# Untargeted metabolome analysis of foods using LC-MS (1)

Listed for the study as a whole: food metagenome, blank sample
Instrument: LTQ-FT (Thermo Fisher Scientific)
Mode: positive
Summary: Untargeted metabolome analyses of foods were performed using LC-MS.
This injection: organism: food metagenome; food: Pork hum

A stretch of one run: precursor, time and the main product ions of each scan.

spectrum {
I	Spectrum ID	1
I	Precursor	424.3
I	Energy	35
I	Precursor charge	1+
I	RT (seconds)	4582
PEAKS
406.7/781
370.4/456
365.3/496
295.3/941
263.4/712
245.2/1000
241.3/391
174.9/641
163.1/521
161.0/485
}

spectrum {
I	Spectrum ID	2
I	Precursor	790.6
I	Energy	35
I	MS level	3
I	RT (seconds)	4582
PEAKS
772.7/1000
754.5/100
518.9/101
464.1/292
277.3/69
}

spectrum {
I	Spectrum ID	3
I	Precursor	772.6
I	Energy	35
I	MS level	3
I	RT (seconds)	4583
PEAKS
531.6/332
454.4/631
378.5/1000
}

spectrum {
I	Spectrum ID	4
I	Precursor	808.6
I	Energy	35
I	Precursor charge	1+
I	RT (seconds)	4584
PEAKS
790.4/1000
772.5/451
754.8/61
754.0/138
690.4/678
650.5/559
544.8/36
288.2/37
285.5/23
}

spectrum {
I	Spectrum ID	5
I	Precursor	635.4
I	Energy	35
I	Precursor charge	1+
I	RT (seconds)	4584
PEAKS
619.3/591
618.6/660
600.4/1000
576.6/380
575.4/254
548.8/270
466.2/314
463.0/292
341.3/270
229.2/470
}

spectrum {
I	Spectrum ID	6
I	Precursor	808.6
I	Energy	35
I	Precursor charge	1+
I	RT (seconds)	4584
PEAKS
791.7/693
790.6/1000
773.6/512
772.5/434
755.6/172
754.6/140
691.5/523
690.4/566
651.6/457
650.5/325
}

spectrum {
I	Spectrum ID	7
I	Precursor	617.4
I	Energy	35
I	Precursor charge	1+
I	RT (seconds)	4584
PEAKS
600.9/143
600.3/1000
599.3/47
582.9/126
571.5/101
540.5/214
515.7/152
424.5/326
241.5/93
175.7/96
}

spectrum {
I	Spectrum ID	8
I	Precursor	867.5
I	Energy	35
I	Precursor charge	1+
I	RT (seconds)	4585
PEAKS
849.5/1000
848.4/217
777.6/813
613.4/394
549.5/996
}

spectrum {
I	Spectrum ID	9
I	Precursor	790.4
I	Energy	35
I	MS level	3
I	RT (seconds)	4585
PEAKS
772.6/1000
754.7/136
702.0/168
}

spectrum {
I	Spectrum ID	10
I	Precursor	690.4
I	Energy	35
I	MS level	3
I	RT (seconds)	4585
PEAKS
551.3/1000
}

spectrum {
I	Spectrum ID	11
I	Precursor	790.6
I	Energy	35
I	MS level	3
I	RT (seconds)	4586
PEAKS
772.5/1000
754.3/192
298.7/50
}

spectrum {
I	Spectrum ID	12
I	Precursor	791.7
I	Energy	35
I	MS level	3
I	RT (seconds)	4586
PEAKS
773.7/1000
738.1/89
730.5/72
720.5/66
691.4/67
651.7/125
376.2/173
329.8/308
325.1/219
}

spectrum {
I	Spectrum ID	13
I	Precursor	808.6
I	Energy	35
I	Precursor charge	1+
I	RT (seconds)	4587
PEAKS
790.6/1000
789.8/67
772.6/576
754.5/153
690.4/489
650.4/510
}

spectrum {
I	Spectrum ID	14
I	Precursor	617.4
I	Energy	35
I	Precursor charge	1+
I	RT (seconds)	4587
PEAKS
613.9/312
600.2/1000
582.3/248
487.5/123
437.0/125
415.3/111
383.4/123
269.7/117
256.8/94
217.4/101
}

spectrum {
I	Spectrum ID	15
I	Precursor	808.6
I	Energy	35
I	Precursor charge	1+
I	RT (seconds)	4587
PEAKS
791.6/652
790.5/1000
773.5/448
772.6/645
755.6/137
754.5/281
691.4/457
690.4/744
651.6/363
650.5/743
}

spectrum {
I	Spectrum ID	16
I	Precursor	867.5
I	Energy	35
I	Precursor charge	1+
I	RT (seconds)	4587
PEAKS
849.2/1000
832.4/528
830.3/352
823.6/469
663.9/272
589.8/617
578.4/359
434.3/497
383.3/336
289.3/429
}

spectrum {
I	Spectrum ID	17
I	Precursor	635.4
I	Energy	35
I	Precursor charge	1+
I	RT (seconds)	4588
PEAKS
620.7/323
620.1/248
594.4/392
461.5/1000
450.9/885
435.3/734
417.2/222
409.6/185
381.6/332
}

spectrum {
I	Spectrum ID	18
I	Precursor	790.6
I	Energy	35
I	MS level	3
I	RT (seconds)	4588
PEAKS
772.5/1000
690.5/45
557.8/61
}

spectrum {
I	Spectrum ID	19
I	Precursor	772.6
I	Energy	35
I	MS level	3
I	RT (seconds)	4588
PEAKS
572.8/430
228.7/1000
}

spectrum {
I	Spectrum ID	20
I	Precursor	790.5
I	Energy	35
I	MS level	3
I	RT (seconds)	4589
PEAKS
772.7/1000
}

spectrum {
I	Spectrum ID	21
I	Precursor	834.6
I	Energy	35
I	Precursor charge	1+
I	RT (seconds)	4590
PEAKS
817.5/25
816.6/1000
798.5/413
780.4/135
775.2/35
717.1/22
716.4/482
693.6/72
676.5/438
649.4/25
}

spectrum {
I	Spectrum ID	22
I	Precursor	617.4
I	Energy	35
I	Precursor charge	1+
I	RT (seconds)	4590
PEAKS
601.1/247
600.2/1000
586.5/153
567.1/146
505.2/171
493.3/179
437.6/162
424.4/285
208.1/129
184.9/139
}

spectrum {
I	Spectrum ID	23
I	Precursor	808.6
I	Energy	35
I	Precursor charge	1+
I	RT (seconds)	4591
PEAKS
791.6/1000
790.4/625
773.7/875
772.6/537
755.6/139
754.9/127
691.5/356
690.5/678
651.5/501
650.4/465
}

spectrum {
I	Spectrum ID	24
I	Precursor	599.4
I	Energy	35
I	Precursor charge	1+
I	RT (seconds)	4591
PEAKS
590.3/99
581.4/1000
441.3/341
423.4/750
419.1/126
411.3/86
405.4/284
351.2/109
247.3/101
203.1/81
}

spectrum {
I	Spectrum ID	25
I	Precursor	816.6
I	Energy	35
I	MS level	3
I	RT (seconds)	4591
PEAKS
798.5/1000
716.0/143
565.2/227
339.3/163
}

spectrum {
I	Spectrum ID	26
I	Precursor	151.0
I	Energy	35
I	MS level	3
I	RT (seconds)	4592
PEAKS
129.4/1000
}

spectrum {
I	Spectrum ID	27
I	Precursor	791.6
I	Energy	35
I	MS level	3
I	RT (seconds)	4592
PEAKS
773.5/1000
772.9/449
651.6/104
617.4/67
522.0/165
}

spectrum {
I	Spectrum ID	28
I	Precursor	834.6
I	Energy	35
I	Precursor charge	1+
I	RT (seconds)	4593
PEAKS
816.4/1000
798.6/833
796.3/23
794.0/25
780.5/75
775.8/21
716.5/577
676.4/584
422.5/35
}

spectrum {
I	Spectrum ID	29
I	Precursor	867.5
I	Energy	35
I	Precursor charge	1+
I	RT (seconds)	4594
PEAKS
848.8/1000
799.6/731
717.0/664
708.4/478
690.7/360
685.1/722
660.2/485
608.0/636
491.1/576
469.5/456
}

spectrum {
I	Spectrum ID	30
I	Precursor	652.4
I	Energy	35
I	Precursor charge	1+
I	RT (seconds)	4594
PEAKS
634.8/1000
617.4/603
616.7/301
599.1/797
592.6/299
580.9/203
566.9/262
564.5/170
494.3/336
441.5/293
}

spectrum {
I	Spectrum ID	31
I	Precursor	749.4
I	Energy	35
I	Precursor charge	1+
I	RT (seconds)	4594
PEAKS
731.5/937
713.3/184
651.5/354
511.2/285
507.4/650
493.2/921
489.5/1000
437.3/275
419.4/255
313.3/401
}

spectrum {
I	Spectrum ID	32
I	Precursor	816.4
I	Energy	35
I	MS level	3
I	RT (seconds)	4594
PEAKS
716.2/1000
601.2/817
304.7/274
}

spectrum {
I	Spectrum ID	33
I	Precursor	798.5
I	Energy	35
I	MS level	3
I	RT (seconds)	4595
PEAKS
281.4/1000
}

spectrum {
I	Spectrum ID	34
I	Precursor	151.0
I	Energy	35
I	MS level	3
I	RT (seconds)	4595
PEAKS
123.0/1000
}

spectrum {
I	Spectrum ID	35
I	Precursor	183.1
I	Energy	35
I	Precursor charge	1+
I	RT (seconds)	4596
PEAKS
164.9/1000
146.8/492
128.9/106
}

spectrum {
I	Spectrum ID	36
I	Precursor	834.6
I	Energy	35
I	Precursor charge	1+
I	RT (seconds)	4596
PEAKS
816.5/1000
815.8/23
798.5/662
780.3/42
775.6/58
744.0/36
716.5/782
676.5/489
597.1/43
}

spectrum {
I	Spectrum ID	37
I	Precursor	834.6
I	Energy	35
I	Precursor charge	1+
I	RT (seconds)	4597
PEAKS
817.6/894
816.5/1000
799.5/480
798.6/589
781.5/108
780.5/101
717.5/307
716.5/546
677.6/252
676.5/589
}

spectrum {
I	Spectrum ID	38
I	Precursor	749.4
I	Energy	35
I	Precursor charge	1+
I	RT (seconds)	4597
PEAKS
731.4/255
713.4/568
551.4/309
511.3/623
507.6/1000
493.2/875
489.4/504
437.2/282
403.4/346
313.3/780
}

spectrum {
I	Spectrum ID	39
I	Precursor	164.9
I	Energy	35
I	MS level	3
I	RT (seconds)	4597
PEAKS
146.9/1000
128.9/230
111.1/32
69.0/31
}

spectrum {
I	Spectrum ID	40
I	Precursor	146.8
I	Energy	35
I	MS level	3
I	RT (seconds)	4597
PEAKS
129.1/97
110.9/167
98.9/60
83.2/43
81.0/28
68.8/1000
}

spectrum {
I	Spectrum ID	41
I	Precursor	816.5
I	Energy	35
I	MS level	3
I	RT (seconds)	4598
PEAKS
798.5/1000
780.7/295
773.6/79
716.7/53
676.6/107
487.5/353
}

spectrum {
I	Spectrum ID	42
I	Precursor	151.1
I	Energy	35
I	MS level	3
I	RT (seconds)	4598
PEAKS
95.2/1000
}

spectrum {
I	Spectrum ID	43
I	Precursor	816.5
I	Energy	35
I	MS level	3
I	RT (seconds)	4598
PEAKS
798.7/1000
533.2/405
311.7/550
260.5/167
}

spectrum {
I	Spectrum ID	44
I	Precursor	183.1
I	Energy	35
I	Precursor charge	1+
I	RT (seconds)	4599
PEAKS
165.0/1000
147.0/465
146.3/44
128.9/102
}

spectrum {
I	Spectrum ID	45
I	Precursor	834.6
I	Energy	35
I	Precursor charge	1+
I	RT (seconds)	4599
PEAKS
817.6/1000
816.5/841
799.6/130
798.7/376
773.0/73
732.4/98
717.4/183
716.3/351
677.5/244
676.4/430
}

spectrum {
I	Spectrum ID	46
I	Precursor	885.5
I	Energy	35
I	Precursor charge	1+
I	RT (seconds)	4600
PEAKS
819.5/1000
787.6/879
743.4/779
473.4/533
}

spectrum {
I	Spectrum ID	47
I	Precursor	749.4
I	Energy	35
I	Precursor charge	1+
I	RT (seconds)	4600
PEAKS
731.4/502
713.3/528
587.5/489
511.4/626
507.5/688
493.2/717
489.6/1000
437.2/904
421.3/310
313.5/714
}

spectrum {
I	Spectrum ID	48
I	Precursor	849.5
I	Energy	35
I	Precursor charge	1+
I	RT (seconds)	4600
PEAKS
830.3/50
795.7/238
789.4/255
771.7/123
603.4/329
589.8/1000
491.1/186
277.5/437
}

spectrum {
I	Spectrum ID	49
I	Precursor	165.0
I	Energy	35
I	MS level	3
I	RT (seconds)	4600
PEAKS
146.9/1000
128.9/321
}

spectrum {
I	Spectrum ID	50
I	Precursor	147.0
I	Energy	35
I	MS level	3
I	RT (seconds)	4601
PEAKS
129.1/163
119.1/101
116.7/80
102.8/72
68.9/1000
60.9/39
}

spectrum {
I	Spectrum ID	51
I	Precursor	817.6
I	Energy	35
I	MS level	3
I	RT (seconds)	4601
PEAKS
799.7/1000
787.0/160
726.1/107
586.7/89
469.6/272
312.0/66
256.1/73
}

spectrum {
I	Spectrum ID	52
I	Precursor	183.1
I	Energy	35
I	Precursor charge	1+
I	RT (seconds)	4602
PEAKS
165.0/1000
146.9/416
128.9/92
}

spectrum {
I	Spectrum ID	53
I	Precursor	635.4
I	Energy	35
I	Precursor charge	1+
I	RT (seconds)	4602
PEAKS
626.1/522
617.6/917
612.8/1000
589.3/425
573.5/356
566.9/595
556.0/929
425.0/314
389.7/418
315.5/394
}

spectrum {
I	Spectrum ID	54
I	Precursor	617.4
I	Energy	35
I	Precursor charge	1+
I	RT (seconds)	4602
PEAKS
599.4/1000
585.3/173
529.2/158
514.4/132
474.5/144
455.3/95
408.3/125
407.3/95
382.3/128
257.1/132
}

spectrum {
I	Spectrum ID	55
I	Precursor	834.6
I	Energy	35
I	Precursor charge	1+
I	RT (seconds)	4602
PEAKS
817.6/700
816.6/1000
799.6/461
798.5/550
781.5/45
780.5/56
717.6/270
716.5/453
677.5/131
676.4/536
}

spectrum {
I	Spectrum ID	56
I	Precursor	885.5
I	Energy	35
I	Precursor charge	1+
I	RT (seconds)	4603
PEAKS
867.6/935
813.4/294
800.0/465
759.7/1000
627.5/566
438.2/114
353.3/82
314.3/135
}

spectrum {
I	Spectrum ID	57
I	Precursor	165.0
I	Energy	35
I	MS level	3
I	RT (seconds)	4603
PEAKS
146.8/1000
129.1/253
110.9/33
}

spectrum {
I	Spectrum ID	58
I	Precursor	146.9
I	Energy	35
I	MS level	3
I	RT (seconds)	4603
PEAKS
129.0/426
110.9/81
85.1/58
68.9/1000
}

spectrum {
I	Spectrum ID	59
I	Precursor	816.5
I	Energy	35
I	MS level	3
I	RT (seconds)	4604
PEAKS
798.6/1000
780.7/99
716.5/35
676.7/81
522.1/68
}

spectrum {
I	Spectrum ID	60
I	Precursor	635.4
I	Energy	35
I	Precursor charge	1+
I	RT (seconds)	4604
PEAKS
618.5/180
616.9/1000
599.5/163
586.8/170
563.5/174
535.3/120
524.7/124
523.3/147
521.1/154
491.5/133
}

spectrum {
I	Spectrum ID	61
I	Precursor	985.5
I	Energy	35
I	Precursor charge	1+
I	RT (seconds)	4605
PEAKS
967.5/545
913.5/442
897.7/593
826.7/367
808.5/1000
747.5/561
743.6/345
706.3/635
577.5/487
327.1/406
}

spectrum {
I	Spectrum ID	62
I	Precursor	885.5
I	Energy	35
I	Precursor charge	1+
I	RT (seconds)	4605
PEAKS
846.2/626
834.0/1000
827.2/135
737.9/158
599.4/153
291.3/260
}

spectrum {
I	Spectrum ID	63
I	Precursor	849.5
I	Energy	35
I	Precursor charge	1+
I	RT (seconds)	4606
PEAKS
831.6/1000
813.6/612
812.6/208
791.8/108
788.4/296
689.1/253
632.2/87
589.5/287
504.8/812
}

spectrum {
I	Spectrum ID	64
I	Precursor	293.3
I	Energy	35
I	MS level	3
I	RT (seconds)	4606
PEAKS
275.1/1000
247.0/58
235.1/118
224.1/58
197.3/74
187.3/52
173.1/52
162.9/52
139.0/62
127.7/50
}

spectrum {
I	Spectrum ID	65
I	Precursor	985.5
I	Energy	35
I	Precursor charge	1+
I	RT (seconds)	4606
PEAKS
948.5/266
885.8/476
839.2/417
835.4/516
808.7/1000
581.6/247
577.3/339
517.1/248
349.0/230
333.0/213
}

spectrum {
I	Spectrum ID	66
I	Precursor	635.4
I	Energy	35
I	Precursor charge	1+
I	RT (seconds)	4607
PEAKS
617.5/735
616.7/443
594.4/922
584.8/1000
577.3/422
556.0/768
536.2/665
507.5/757
455.7/443
366.4/523
}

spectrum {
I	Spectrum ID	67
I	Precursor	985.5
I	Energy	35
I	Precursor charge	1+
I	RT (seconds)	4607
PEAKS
942.7/365
921.5/531
918.8/236
868.4/393
599.2/708
598.5/198
539.6/190
424.0/1000
}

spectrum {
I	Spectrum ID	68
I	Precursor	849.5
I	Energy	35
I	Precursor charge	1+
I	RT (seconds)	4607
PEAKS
831.5/628
803.4/92
790.7/101
788.5/188
734.4/95
712.1/99
619.6/88
589.3/1000
583.7/164
493.3/105
}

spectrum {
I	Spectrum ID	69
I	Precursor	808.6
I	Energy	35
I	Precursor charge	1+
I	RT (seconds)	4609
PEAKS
790.6/1000
789.7/69
772.7/560
754.5/193
690.4/585
650.5/623
496.5/35
}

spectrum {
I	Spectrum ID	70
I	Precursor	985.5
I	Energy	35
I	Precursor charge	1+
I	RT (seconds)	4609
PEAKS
905.3/169
884.8/115
838.3/287
710.6/85
644.4/350
633.0/106
501.5/1000
}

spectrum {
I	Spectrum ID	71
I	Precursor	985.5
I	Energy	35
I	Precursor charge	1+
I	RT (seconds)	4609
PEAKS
872.1/1000
846.8/185
550.4/144
}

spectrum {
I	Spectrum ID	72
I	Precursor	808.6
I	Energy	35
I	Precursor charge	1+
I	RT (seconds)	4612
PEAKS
790.4/1000
772.6/643
770.6/68
754.4/174
751.5/54
690.5/850
650.5/904
}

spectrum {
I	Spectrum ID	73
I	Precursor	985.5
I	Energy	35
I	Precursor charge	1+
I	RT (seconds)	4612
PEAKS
959.2/344
951.0/1000
893.4/967
721.2/526
639.8/84
634.2/119
618.2/615
489.5/297
431.4/113
}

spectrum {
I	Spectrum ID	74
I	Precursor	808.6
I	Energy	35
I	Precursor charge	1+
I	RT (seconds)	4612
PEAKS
791.8/514
791.2/991
790.4/954
773.6/455
772.5/733
754.8/241
691.5/867
690.5/942
651.6/565
650.5/1000
}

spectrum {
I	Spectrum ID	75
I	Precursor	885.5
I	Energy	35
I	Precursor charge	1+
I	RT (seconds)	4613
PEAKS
869.2/570
866.9/1000
848.6/584
775.0/603
725.6/599
713.8/381
712.4/175
572.1/233
571.3/289
444.6/193
}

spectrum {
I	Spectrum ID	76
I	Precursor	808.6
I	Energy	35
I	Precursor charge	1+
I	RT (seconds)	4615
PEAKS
790.6/1000
790.0/174
772.5/791
754.6/112
690.5/748
650.5/635
}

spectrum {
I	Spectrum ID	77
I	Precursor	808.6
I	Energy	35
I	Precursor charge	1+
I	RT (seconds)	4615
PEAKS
791.7/1000
790.6/901
773.7/834
772.5/600
755.4/118
691.4/501
690.6/839
651.6/391
650.5/973
648.9/100
}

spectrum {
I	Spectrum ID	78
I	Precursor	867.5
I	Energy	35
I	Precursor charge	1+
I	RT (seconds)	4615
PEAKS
850.7/406
849.6/617
762.6/320
711.3/849
708.3/315
704.5/242
669.1/199
459.9/666
431.2/373
313.4/1000
}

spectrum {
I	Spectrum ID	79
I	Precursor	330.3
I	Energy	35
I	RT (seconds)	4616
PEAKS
313.0/130
312.2/179
295.1/1000
277.2/227
202.3/25
198.8/39
193.1/75
173.1/75
157.8/32
154.8/59
}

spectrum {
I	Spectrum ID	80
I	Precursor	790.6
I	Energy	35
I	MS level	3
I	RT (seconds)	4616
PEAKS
772.7/1000
754.6/626
583.2/451
470.6/124
}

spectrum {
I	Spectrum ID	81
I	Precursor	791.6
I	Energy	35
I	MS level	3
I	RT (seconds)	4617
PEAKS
773.4/1000
690.7/226
665.5/613
596.2/332
209.0/193
}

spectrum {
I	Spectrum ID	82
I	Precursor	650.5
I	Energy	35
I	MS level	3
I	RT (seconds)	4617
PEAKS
184.0/1000
}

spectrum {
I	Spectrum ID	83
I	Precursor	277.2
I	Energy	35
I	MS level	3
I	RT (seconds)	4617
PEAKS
259.2/1000
241.2/403
235.4/378
217.4/478
176.9/270
175.2/333
163.2/402
161.1/245
149.1/262
135.1/448
}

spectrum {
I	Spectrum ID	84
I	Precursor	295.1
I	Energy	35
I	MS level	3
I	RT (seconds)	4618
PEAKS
277.3/1000
259.3/474
241.4/55
231.2/112
185.9/45
179.1/123
174.9/352
171.2/717
}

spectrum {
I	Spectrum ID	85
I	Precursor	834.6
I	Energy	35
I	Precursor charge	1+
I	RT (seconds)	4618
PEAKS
820.7/30
817.4/52
816.5/1000
814.6/34
798.5/447
780.6/115
716.5/560
697.4/33
676.4/529
}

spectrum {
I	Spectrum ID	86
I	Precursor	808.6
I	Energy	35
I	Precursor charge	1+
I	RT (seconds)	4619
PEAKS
791.5/660
790.5/1000
773.5/478
772.5/723
755.6/140
754.8/159
691.6/249
690.4/907
651.4/211
650.5/556
}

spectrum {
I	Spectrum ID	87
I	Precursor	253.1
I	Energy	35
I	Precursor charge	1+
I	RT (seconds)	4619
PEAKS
253.2/848
238.1/245
235.2/504
225.9/103
225.1/224
212.1/105
197.3/167
178.2/75
151.0/1000
129.0/143
}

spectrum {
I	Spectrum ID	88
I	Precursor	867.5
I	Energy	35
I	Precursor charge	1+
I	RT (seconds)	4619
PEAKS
850.6/479
849.5/1000
830.0/335
823.7/311
793.6/239
748.6/212
713.7/272
614.2/321
611.5/200
323.6/159
}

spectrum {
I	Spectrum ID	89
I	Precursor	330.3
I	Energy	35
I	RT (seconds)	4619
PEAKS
313.3/77
312.2/367
295.1/1000
281.3/59
280.7/29
277.4/81
253.8/44
174.0/26
172.8/209
155.1/126
}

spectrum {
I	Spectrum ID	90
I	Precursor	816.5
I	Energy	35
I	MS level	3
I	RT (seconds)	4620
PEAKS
798.5/1000
797.5/209
565.1/220
463.0/228
}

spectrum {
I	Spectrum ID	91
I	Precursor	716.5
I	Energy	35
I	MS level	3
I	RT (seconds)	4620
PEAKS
652.7/1000
452.2/294
329.0/236
}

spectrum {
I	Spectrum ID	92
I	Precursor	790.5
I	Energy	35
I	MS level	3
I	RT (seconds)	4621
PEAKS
772.6/1000
667.9/371
512.3/589
}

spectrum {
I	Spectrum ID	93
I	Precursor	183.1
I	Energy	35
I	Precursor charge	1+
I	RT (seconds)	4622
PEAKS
165.0/1000
147.0/426
146.4/43
128.9/122
}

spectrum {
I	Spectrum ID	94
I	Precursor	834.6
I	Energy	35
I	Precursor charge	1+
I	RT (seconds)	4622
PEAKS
817.4/133
816.5/1000
798.6/584
780.7/79
735.8/65
717.0/156
716.4/709
676.4/586
431.1/65
299.1/95
}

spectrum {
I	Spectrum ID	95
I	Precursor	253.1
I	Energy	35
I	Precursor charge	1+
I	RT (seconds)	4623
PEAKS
253.1/566
238.1/222
235.2/529
225.2/169
217.2/81
183.3/94
179.0/94
151.0/1000
129.0/101
120.8/76
}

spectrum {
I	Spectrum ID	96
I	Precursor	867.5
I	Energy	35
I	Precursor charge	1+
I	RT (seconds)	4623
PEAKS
831.7/254
809.6/894
769.3/1000
733.0/226
639.3/399
637.3/327
467.4/104
}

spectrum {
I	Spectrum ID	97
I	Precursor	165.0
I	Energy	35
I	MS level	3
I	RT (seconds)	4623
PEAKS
146.9/1000
146.3/56
129.0/209
110.9/38
102.8/24
}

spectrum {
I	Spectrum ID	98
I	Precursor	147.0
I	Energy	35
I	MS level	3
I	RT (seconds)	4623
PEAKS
129.0/689
110.9/268
95.3/23
82.9/102
68.9/1000
}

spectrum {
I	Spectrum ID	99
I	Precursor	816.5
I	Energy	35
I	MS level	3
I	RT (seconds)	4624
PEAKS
798.8/1000
676.8/431
656.7/721
546.9/305
}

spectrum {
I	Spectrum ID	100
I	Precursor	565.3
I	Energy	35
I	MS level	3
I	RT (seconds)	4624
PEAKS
551.5/41
550.4/656
548.5/72
547.3/146
537.4/124
535.2/30
523.3/1000
521.3/33
505.2/43
397.6/31
}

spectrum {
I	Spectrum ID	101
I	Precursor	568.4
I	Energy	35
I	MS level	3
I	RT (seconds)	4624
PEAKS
554.4/234
553.4/1000
550.1/24
540.5/20
510.5/59
509.4/221
495.4/44
481.4/59
}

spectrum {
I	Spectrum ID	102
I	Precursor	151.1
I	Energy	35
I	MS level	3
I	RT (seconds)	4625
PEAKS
122.9/1000
}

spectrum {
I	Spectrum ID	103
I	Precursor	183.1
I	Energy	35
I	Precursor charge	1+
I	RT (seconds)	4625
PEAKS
164.9/1000
146.9/501
129.0/125
}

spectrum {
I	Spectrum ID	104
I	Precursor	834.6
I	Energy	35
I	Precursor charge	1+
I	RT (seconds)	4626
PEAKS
817.3/52
816.5/1000
815.9/137
798.6/557
780.5/103
717.3/43
716.4/626
693.6/23
676.5/457
522.5/22
}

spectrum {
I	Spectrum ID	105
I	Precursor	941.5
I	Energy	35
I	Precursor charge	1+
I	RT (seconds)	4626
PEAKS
918.0/1000
914.2/390
884.6/352
822.5/906
699.3/391
680.9/432
601.5/224
589.5/598
516.4/677
251.4/460
}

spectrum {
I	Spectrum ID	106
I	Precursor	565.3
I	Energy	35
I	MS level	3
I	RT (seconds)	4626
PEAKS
551.3/45
550.4/791
547.3/275
537.4/287
523.5/1000
522.8/201
521.5/34
506.2/50
505.1/78
477.4/31
}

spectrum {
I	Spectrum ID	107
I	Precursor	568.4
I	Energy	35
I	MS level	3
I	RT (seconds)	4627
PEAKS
554.3/176
553.3/1000
550.4/34
510.5/48
509.3/182
495.3/49
481.4/35
}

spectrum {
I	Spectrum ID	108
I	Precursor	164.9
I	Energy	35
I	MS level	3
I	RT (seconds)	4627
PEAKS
146.9/1000
128.9/369
91.0/23
68.9/22
}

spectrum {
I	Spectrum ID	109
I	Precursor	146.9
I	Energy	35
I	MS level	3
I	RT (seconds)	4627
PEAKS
128.9/255
111.0/82
103.0/23
84.9/130
82.9/120
68.9/1000
}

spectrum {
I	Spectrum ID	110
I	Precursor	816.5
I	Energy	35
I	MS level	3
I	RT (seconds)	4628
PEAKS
799.1/57
798.4/1000
676.6/138
534.6/235
229.2/85
}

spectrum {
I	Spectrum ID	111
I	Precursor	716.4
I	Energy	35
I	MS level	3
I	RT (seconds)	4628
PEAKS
434.5/1000
}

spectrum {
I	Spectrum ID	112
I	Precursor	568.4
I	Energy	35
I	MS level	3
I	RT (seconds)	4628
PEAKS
554.3/302
553.3/1000
550.3/30
510.3/124
509.3/282
496.4/33
495.3/62
482.4/25
481.3/73
}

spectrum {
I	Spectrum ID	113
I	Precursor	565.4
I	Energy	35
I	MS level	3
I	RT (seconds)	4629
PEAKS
551.4/336
550.3/665
548.3/114
547.4/237
538.4/50
537.5/132
524.5/358
523.4/1000
522.5/90
507.4/51
}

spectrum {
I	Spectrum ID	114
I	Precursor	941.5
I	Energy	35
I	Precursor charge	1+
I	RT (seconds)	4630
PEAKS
924.5/1000
599.3/403
578.7/53
387.3/162
}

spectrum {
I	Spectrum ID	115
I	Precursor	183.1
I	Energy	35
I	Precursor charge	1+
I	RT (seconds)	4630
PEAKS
164.9/1000
146.9/532
129.0/114
}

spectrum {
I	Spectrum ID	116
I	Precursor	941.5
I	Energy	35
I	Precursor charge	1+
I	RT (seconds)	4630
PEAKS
923.9/169
850.5/1000
835.3/522
717.3/240
580.6/206
}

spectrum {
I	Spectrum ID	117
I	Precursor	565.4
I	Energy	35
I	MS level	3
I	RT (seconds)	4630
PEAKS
551.4/47
550.3/624
548.3/84
547.4/175
537.3/181
524.5/40
523.3/1000
522.6/117
504.8/47
397.5/49
}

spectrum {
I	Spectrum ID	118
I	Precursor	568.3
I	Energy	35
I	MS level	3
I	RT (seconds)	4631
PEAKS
554.4/130
553.3/1000
550.4/23
510.4/25
509.3/253
495.4/56
481.3/57
}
